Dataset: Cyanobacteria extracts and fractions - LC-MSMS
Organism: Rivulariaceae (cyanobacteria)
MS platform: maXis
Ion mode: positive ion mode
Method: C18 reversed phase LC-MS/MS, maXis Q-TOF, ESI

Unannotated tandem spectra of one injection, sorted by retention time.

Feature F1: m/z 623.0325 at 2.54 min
m/z:623.0317, ab:100;
m/z:540.0039, ab:87;
m/z:477.9846, ab:32;
m/z:558.0157, ab:29;
m/z:475.9893, ab:20;
m/z:393.9642, ab:18;
m/z:455.9828, ab:14;
m/z:413.9701, ab:12;
m/z:415.9659, ab:12;
m/z:331.9437, ab:11;
m/z:541.0057, ab:9;
m/z:351.9508, ab:7;
m/z:289.9312, ab:6;
m/z:457.9770, ab:6;
m/z:269.9221, ab:5;
m/z:290.9132, ab:5;
m/z:395.9595, ab:4;
m/z:353.9452, ab:4

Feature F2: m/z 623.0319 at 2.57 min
m/z:623.0317, ab:100;
m/z:540.0039, ab:83;
m/z:477.9842, ab:31;
m/z:558.0156, ab:27;
m/z:475.9895, ab:18;
m/z:393.9629, ab:18;
m/z:455.9828, ab:17;
m/z:415.9657, ab:11;
m/z:413.9697, ab:11;
m/z:331.9430, ab:10;
m/z:541.0086, ab:10;
m/z:351.9511, ab:6;
m/z:457.9781, ab:5;
m/z:125.9630, ab:5;
m/z:289.9292, ab:4;
m/z:353.9456, ab:4;
m/z:291.9257, ab:4;
m/z:478.9818, ab:4;
m/z:373.9544, ab:4

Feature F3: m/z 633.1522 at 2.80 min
m/z:633.1474, ab:100;
m/z:631.3442, ab:6;
m/z:412.0181, ab:4;
m/z:250.9216, ab:3;
m/z:355.0587, ab:3;
m/z:241.1137, ab:3;
m/z:346.9046, ab:3;
m/z:491.9299, ab:3

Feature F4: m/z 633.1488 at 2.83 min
m/z:633.1506, ab:100;
m/z:183.1139, ab:6;
m/z:622.0294, ab:5;
m/z:261.0986, ab:4;
m/z:188.9005, ab:4;
m/z:213.1117, ab:3;
m/z:354.8793, ab:3

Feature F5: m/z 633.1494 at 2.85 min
m/z:633.1512, ab:100;
m/z:622.0366, ab:6;
m/z:433.9309, ab:5;
m/z:226.9340, ab:5;
m/z:384.0821, ab:5;
m/z:440.8635, ab:5;
m/z:318.9156, ab:4;
m/z:379.2746, ab:4;
m/z:305.1297, ab:4;
m/z:319.1791, ab:4

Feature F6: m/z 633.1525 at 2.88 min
m/z:633.1513, ab:100;
m/z:319.1799, ab:14;
m/z:622.0360, ab:6;
m/z:631.1577, ab:5;
m/z:188.8964, ab:5;
m/z:300.1244, ab:5;
m/z:414.8083, ab:4;
m/z:450.8116, ab:4

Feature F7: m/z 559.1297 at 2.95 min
m/z:559.1284, ab:100;
m/z:225.0489, ab:5;
m/z:296.9127, ab:4;
m/z:372.9290, ab:4;
m/z:123.0132, ab:4;
m/z:86.0664, ab:4

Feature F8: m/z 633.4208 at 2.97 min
m/z:223.1500, ab:100;
m/z:147.0917, ab:67;
m/z:249.1721, ab:58;
m/z:123.0498, ab:49;
m/z:183.1150, ab:44;
m/z:167.0476, ab:40;
m/z:165.1063, ab:39;
m/z:179.1177, ab:38;
m/z:145.0752, ab:38;
m/z:155.0814, ab:36;
m/z:167.1222, ab:36;
m/z:117.0403, ab:35;
m/z:359.2451, ab:34;
m/z:250.1706, ab:33;
m/z:105.0361, ab:31;
m/z:119.0610, ab:30;
m/z:365.0505, ab:29;
m/z:475.9121, ab:28;
m/z:225.1013, ab:27;
m/z:201.1402, ab:27;
m/z:149.0330, ab:26;
m/z:231.1581, ab:26;
m/z:182.1040, ab:25;
m/z:137.0307, ab:25

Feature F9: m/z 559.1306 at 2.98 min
m/z:559.1314, ab:100;
m/z:288.9113, ab:8;
m/z:459.0309, ab:4;
m/z:557.3767, ab:4

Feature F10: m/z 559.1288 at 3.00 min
m/z:559.1299, ab:100;
m/z:133.0570, ab:7;
m/z:162.8960, ab:5;
m/z:289.1252, ab:4;
m/z:220.9181, ab:4;
m/z:180.9649, ab:4;
m/z:304.8808, ab:4;
m/z:468.8042, ab:4

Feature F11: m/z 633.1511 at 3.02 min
m/z:633.1498, ab:100;
m/z:141.0307, ab:7;
m/z:426.8376, ab:6;
m/z:223.1499, ab:4;
m/z:622.0338, ab:4;
m/z:393.2712, ab:3

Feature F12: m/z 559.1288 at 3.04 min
m/z:559.1307, ab:100;
m/z:139.0506, ab:7;
m/z:248.9126, ab:3

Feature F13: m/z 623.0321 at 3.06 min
m/z:623.0315, ab:100;
m/z:540.0038, ab:87;
m/z:477.9857, ab:34;
m/z:558.0146, ab:27;
m/z:475.9889, ab:20;
m/z:393.9633, ab:19;
m/z:455.9829, ab:16;
m/z:413.9696, ab:10;
m/z:415.9666, ab:9;
m/z:331.9435, ab:9;
m/z:541.0077, ab:8;
m/z:351.9500, ab:7;
m/z:289.9301, ab:5;
m/z:457.9782, ab:5

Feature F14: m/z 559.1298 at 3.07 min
m/z:559.1282, ab:100;
m/z:180.9624, ab:7;
m/z:251.0562, ab:5;
m/z:220.9201, ab:5;
m/z:257.0871, ab:5;
m/z:408.9115, ab:4;
m/z:242.9349, ab:4;
m/z:298.0352, ab:4;
m/z:434.9746, ab:4

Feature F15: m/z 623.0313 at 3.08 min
m/z:623.0315, ab:100;
m/z:540.0037, ab:90;
m/z:477.9847, ab:35;
m/z:558.0145, ab:31;
m/z:393.9628, ab:23;
m/z:475.9890, ab:18;
m/z:455.9828, ab:17;
m/z:413.9703, ab:12;
m/z:415.9650, ab:12;
m/z:331.9425, ab:11;
m/z:541.0081, ab:10;
m/z:351.9507, ab:7;
m/z:289.9292, ab:6;
m/z:269.9219, ab:5;
m/z:457.9791, ab:5;
m/z:353.9464, ab:5;
m/z:395.9586, ab:4;
m/z:333.9397, ab:4;
m/z:478.9823, ab:4;
m/z:287.9328, ab:4;
m/z:291.9260, ab:4

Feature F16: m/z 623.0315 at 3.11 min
m/z:623.0317, ab:100;
m/z:540.0034, ab:83;
m/z:477.9855, ab:33;
m/z:558.0140, ab:26;
m/z:393.9631, ab:21;
m/z:475.9897, ab:20;
m/z:455.9823, ab:14;
m/z:415.9664, ab:13;
m/z:413.9713, ab:11;
m/z:331.9435, ab:9;
m/z:541.0080, ab:9;
m/z:351.9502, ab:6;
m/z:289.9301, ab:6;
m/z:457.9771, ab:5;
m/z:353.9474, ab:4;
m/z:269.9214, ab:4;
m/z:333.9380, ab:4;
m/z:291.9250, ab:4

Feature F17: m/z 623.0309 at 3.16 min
m/z:623.0314, ab:100;
m/z:540.0035, ab:90;
m/z:477.9850, ab:32;
m/z:558.0151, ab:29;
m/z:475.9901, ab:20;
m/z:455.9824, ab:19;
m/z:393.9633, ab:18;
m/z:331.9427, ab:13;
m/z:413.9703, ab:12;
m/z:415.9653, ab:12;
m/z:541.0053, ab:11;
m/z:351.9497, ab:9;
m/z:289.9300, ab:7;
m/z:457.9776, ab:5;
m/z:333.9383, ab:4;
m/z:373.9549, ab:4;
m/z:353.9474, ab:4;
m/z:269.9229, ab:4

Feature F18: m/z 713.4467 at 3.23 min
m/z:713.4461, ab:100;
m/z:711.4349, ab:79;
m/z:499.3196, ab:18;
m/z:711.1687, ab:14;
m/z:710.1654, ab:13;
m/z:497.3041, ab:12;
m/z:711.3713, ab:7;
m/z:498.3167, ab:6;
m/z:165.1012, ab:5;
m/z:381.1169, ab:5;
m/z:500.3316, ab:5;
m/z:214.9703, ab:4;
m/z:693.4218, ab:4

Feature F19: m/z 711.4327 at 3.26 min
m/z:711.4300, ab:100;
m/z:497.3050, ab:25;
m/z:709.1628, ab:24;
m/z:708.1740, ab:21;
m/z:223.1485, ab:11;
m/z:693.4142, ab:4;
m/z:498.3109, ab:4;
m/z:709.4020, ab:4;
m/z:635.1274, ab:3;
m/z:557.5845, ab:3;
m/z:707.1623, ab:3;
m/z:694.4174, ab:3

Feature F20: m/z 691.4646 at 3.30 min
m/z:223.1514, ab:100;
m/z:183.1161, ab:58;
m/z:123.0521, ab:39;
m/z:251.1122, ab:34;
m/z:107.0549, ab:30;
m/z:147.0914, ab:27;
m/z:263.1851, ab:26;
m/z:145.0769, ab:25;
m/z:121.0731, ab:25;
m/z:155.0842, ab:24;
m/z:224.1553, ab:23;
m/z:139.0848, ab:21;
m/z:175.1259, ab:21;
m/z:163.0894, ab:20;
m/z:205.1385, ab:20;
m/z:161.1102, ab:20;
m/z:621.3972, ab:19;
m/z:99.0491, ab:19;
m/z:159.0912, ab:19;
m/z:151.0885, ab:18;
m/z:135.0903, ab:18;
m/z:184.1204, ab:18;
m/z:333.1946, ab:17;
m/z:193.0667, ab:17;
m/z:689.1440, ab:17;
m/z:405.2921, ab:17;
m/z:95.0175, ab:17;
m/z:227.1640, ab:16

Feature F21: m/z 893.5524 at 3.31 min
m/z:223.1517, ab:100;
m/z:249.1698, ab:66;
m/z:715.4659, ab:41;
m/z:153.0307, ab:38;
m/z:183.1168, ab:33;
m/z:733.4750, ab:29;
m/z:359.2495, ab:29;
m/z:629.4011, ab:25;
m/z:155.0809, ab:24;
m/z:250.1701, ab:23;
m/z:433.2478, ab:21;
m/z:293.1951, ab:21;
m/z:224.1542, ab:21;
m/z:184.1211, ab:17;
m/z:325.1554, ab:17;
m/z:611.3936, ab:17;
m/z:145.0761, ab:17;
m/z:716.4680, ab:17;
m/z:147.0968, ab:17;
m/z:679.4429, ab:16;
m/z:299.2192, ab:16;
m/z:403.2033, ab:15;
m/z:427.3051, ab:15;
m/z:597.3706, ab:15;
m/z:648.4182, ab:14;
m/z:151.0878, ab:14;
m/z:734.4835, ab:13;
m/z:529.3184, ab:13

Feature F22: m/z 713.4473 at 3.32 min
m/z:713.4482, ab:100;
m/z:513.3376, ab:15;
m/z:711.4357, ab:6;
m/z:710.1711, ab:5;
m/z:153.0302, ab:4;
m/z:183.1154, ab:4;
m/z:223.1516, ab:4;
m/z:711.1691, ab:3;
m/z:136.9465, ab:3;
m/z:499.3131, ab:3;
m/z:163.0879, ab:3;
m/z:129.0689, ab:3;
m/z:514.3165, ab:3;
m/z:262.9021, ab:2;
m/z:391.2709, ab:2;
m/z:249.1788, ab:2;
m/z:482.1710, ab:2

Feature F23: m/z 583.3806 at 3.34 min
m/z:583.3799, ab:100;
m/z:558.0152, ab:12;
m/z:339.1672, ab:11;
m/z:581.3658, ab:8;
m/z:499.3271, ab:7;
m/z:154.9633, ab:4;
m/z:362.9193, ab:4;
m/z:496.8362, ab:4;
m/z:362.8643, ab:4;
m/z:508.2083, ab:4

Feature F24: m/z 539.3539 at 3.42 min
m/z:539.3538, ab:100;
m/z:294.2298, ab:34;
m/z:311.2585, ab:28;
m/z:328.2848, ab:22;
m/z:312.2415, ab:13;
m/z:293.2460, ab:13;
m/z:212.1459, ab:12;
m/z:522.4233, ab:11;
m/z:194.1341, ab:8;
m/z:100.0789, ab:7;
m/z:355.0627, ab:5;
m/z:523.4279, ab:5;
m/z:313.2475, ab:4;
m/z:295.2369, ab:4;
m/z:504.4183, ab:4;
m/z:284.9945, ab:4;
m/z:537.3381, ab:4;
m/z:310.2738, ab:3;
m/z:329.2880, ab:3;
m/z:281.0411, ab:3;
m/z:166.1340, ab:3;
m/z:299.0385, ab:3;
m/z:521.4396, ab:2;
m/z:154.9623, ab:2;
m/z:337.1556, ab:2;
m/z:213.1464, ab:2;
m/z:277.2007, ab:2;
m/z:265.2082, ab:2

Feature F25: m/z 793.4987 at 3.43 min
m/z:223.1504, ab:100;
m/z:249.1679, ab:54;
m/z:183.1164, ab:49;
m/z:225.0940, ab:44;
m/z:633.4204, ab:34;
m/z:547.3647, ab:24;
m/z:333.1952, ab:23;
m/z:123.0514, ab:22;
m/z:155.0827, ab:21;
m/z:181.1004, ab:18;
m/z:205.1395, ab:18;
m/z:231.1572, ab:18;
m/z:565.3720, ab:17;
m/z:497.3217, ab:17;
m/z:251.1109, ab:17;
m/z:615.4089, ab:17;
m/z:341.2372, ab:16;
m/z:529.3516, ab:16;
m/z:147.0911, ab:14;
m/z:137.0701, ab:14;
m/z:479.3126, ab:14;
m/z:224.1555, ab:13;
m/z:129.0639, ab:13;
m/z:305.2341, ab:13;
m/z:315.1827, ab:13;
m/z:391.2774, ab:12;
m/z:299.2081, ab:12;
m/z:149.1061, ab:12

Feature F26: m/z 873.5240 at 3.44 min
m/z:223.1497, ab:100;
m/z:155.0823, ab:67;
m/z:249.1688, ab:52;
m/z:183.1166, ab:39;
m/z:413.2264, ab:37;
m/z:627.3889, ab:31;
m/z:323.1354, ab:27;
m/z:181.1013, ab:26;
m/z:713.4471, ab:26;
m/z:837.4610, ab:22;
m/z:123.0519, ab:21;
m/z:838.4609, ab:20;
m/z:159.0918, ab:20;
m/z:205.1371, ab:19;
m/z:161.1086, ab:19;
m/z:147.0913, ab:18;
m/z:263.1858, ab:18;
m/z:869.5178, ab:18;
m/z:359.2485, ab:18;
m/z:137.0686, ab:17;
m/z:156.0855, ab:16;
m/z:391.2793, ab:16;
m/z:224.1534, ab:16;
m/z:265.0871, ab:16;
m/z:628.3969, ab:15;
m/z:871.5184, ab:15;
m/z:305.1284, ab:15;
m/z:195.1179, ab:15

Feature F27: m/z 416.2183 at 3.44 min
m/z:337.1581, ab:100;
m/z:329.1514, ab:30;
m/z:271.1077, ab:28;
m/z:338.1608, ab:20;
m/z:289.1196, ab:16;
m/z:101.0271, ab:12;
m/z:311.1410, ab:9;
m/z:351.1749, ab:9;
m/z:129.0256, ab:7;
m/z:381.1819, ab:6;
m/z:71.0118, ab:5;
m/z:290.1253, ab:5;
m/z:369.1791, ab:5;
m/z:413.2155, ab:5;
m/z:99.0126, ab:5;
m/z:330.1554, ab:4;
m/z:365.1909, ab:4;
m/z:130.9727, ab:4

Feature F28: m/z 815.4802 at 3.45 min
m/z:815.4820, ab:100;
m/z:655.4060, ab:12;
m/z:499.3196, ab:11;
m/z:656.4061, ab:5;
m/z:813.4674, ab:4;
m/z:500.3233, ab:3;
m/z:593.4052, ab:3;
m/z:339.1312, ab:3;
m/z:355.0582, ab:2;
m/z:657.4207, ab:2;
m/z:356.0603, ab:2;
m/z:299.0514, ab:1;
m/z:281.0374, ab:1;
m/z:239.0761, ab:1;
m/z:594.4068, ab:1;
m/z:167.0329, ab:1;
m/z:337.1520, ab:1;
m/z:417.0308, ab:1;
m/z:357.0561, ab:1;
m/z:340.1295, ab:1;
m/z:338.1605, ab:1;
m/z:497.2997, ab:1;
m/z:221.0643, ab:1;
m/z:284.9942, ab:1;
m/z:501.3254, ab:1;
m/z:149.0202, ab:1

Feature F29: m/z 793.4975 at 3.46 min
m/z:223.1503, ab:100;
m/z:249.1691, ab:41;
m/z:155.0822, ab:35;
m/z:225.0943, ab:34;
m/z:183.1185, ab:34;
m/z:251.1135, ab:23;
m/z:165.1029, ab:18;
m/z:224.1541, ab:17;
m/z:123.0523, ab:17;
m/z:633.4138, ab:16;
m/z:141.0281, ab:15;
m/z:167.0464, ab:15;
m/z:189.1056, ab:15;
m/z:161.1084, ab:14;
m/z:333.1941, ab:14;
m/z:191.1219, ab:13;
m/z:112.9934, ab:12;
m/z:221.1692, ab:12;
m/z:205.1396, ab:12;
m/z:95.0162, ab:12;
m/z:447.2719, ab:12;
m/z:479.3080, ab:12;
m/z:529.3372, ab:12;
m/z:121.0714, ab:11;
m/z:177.1024, ab:11;
m/z:530.3449, ab:11;
m/z:615.4155, ab:11;
m/z:315.1807, ab:11

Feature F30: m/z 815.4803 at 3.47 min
m/z:815.4810, ab:100;
m/z:499.3207, ab:25;
m/z:655.4033, ab:19;
m/z:299.0493, ab:16;
m/z:355.0636, ab:12;
m/z:239.0773, ab:12;
m/z:281.0382, ab:12;
m/z:359.0197, ab:6;
m/z:284.9975, ab:6;
m/z:644.0083, ab:6;
m/z:249.1705, ab:6;
m/z:356.0665, ab:5;
m/z:417.0174, ab:5;
m/z:593.4086, ab:5;
m/z:813.4689, ab:5;
m/z:341.0074, ab:5;
m/z:149.0197, ab:5;
m/z:702.1099, ab:4;
m/z:357.0596, ab:4;
m/z:271.1039, ab:4;
m/z:360.0089, ab:4;
m/z:240.0892, ab:4;
m/z:282.0392, ab:4;
m/z:656.3920, ab:4
